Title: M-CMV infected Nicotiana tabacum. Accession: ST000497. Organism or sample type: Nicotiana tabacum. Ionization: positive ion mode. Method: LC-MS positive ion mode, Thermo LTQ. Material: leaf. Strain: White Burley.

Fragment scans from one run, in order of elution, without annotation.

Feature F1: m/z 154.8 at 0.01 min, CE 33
strong (>30%): 136.0 136.9
medium (5-30%): 94.9 108.0 109.1 109.9 122.9 127.0 138.1 155.1

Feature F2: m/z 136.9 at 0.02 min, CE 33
strong (>30%): 118.9
medium (5-30%): 118.1
weak (<5%): 137.0

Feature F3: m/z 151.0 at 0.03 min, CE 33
strong (>30%): 123.0 132.9
medium (5-30%): 122.0 131.9 150.9
weak (<5%): 123.9

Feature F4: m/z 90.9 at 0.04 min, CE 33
strong (>30%): 91.0
medium (5-30%): 72.9
weak (<5%): 61.9 73.8

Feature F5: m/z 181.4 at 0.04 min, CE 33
strong (>30%): 133.0 133.9 134.9
medium (5-30%): 161.9 163.0 164.0
weak (<5%): 136.1

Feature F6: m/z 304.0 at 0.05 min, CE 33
strong (>30%): 286.8
medium (5-30%): 199.0

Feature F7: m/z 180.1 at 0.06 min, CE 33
strong (>30%): 133.0 134.0 163.0
medium (5-30%): 132.1 135.1 146.9 150.9 161.0 162.1
weak (<5%): 152.0

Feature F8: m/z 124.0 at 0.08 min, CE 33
strong (>30%): 106.9 124.0
medium (5-30%): 67.8
weak (<5%): 106.0

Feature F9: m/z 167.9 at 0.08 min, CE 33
strong (>30%): 121.1 149.0 149.9 151.0
medium (5-30%): 122.0 123.0 134.8 138.9 140.0 168.0

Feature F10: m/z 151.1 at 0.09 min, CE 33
strong (>30%): 123.1 131.7 132.9 151.1
medium (5-30%): 106.8 122.1 124.1 133.9
weak (<5%): 89.0 109.0

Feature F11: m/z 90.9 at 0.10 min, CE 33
strong (>30%): 91.0
medium (5-30%): 73.0
weak (<5%): 61.9 73.9

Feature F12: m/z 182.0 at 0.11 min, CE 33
strong (>30%): 133.0 134.1 135.0
medium (5-30%): 135.9 163.2 163.9
weak (<5%): 165.0

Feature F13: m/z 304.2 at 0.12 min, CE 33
strong (>30%): 286.8
medium (5-30%): 199.1
weak (<5%): 285.9

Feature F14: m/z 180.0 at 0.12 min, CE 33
strong (>30%): 132.9 134.0 163.0
medium (5-30%): 132.0 135.0 146.9 150.9 160.9 162.0
weak (<5%): 123.1

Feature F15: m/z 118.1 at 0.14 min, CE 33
strong (>30%): 118.0
medium (5-30%): 100.0
weak (<5%): 71.8 73.9 74.8 84.9 89.0 89.9 98.8 100.9

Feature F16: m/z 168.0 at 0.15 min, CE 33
strong (>30%): 149.1 149.9 150.9
medium (5-30%): 120.9 122.0 135.1 139.2 140.2 168.0
weak (<5%): 123.0

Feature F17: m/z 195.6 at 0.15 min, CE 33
strong (>30%): 162.9 164.0 177.1 178.0
medium (5-30%): 134.1 149.0 151.0 167.1 179.2
weak (<5%): 150.0

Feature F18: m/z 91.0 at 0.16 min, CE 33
strong (>30%): 90.8
medium (5-30%): 72.9
weak (<5%): 73.9

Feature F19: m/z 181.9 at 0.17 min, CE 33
strong (>30%): 133.0 134.0 135.1
medium (5-30%): 136.1 163.2 164.0
weak (<5%): 162.1

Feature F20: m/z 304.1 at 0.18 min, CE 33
strong (>30%): 286.8
medium (5-30%): 199.0 285.9

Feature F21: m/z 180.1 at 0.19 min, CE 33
strong (>30%): 133.0 134.0 163.0
medium (5-30%): 132.2 135.0 146.9 151.0 160.9 162.1
weak (<5%): 180.1

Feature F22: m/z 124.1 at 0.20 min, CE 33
strong (>30%): 106.9 123.9
medium (5-30%): 67.9

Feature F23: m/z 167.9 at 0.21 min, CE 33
strong (>30%): 120.9 148.9 149.9 150.9
medium (5-30%): 122.0 123.0 134.9 138.9 140.1
weak (<5%): 131.1

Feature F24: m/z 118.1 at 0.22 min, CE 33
strong (>30%): 117.9
medium (5-30%): 100.0
weak (<5%): 72.0 73.9 74.8 84.9 88.9 89.9 98.9 101.0

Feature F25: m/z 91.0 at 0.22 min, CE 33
strong (>30%): 91.0
medium (5-30%): 72.9
weak (<5%): 62.0

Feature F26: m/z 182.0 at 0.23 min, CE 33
strong (>30%): 133.0 134.0 135.0
medium (5-30%): 136.0 163.1 163.9
weak (<5%): 161.9 165.0

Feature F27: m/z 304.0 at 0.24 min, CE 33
strong (>30%): 286.9
medium (5-30%): 199.3 286.2

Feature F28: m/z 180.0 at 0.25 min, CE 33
strong (>30%): 133.0 134.0 163.1
medium (5-30%): 131.9 135.0 146.8 151.1 161.0 162.0
weak (<5%): 123.0

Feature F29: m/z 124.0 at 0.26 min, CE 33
strong (>30%): 106.8 123.9
medium (5-30%): 67.8

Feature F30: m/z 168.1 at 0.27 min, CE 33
strong (>30%): 149.9 151.0
medium (5-30%): 120.9 122.1 123.0 135.0 139.0 140.1 148.9
weak (<5%): 168.1
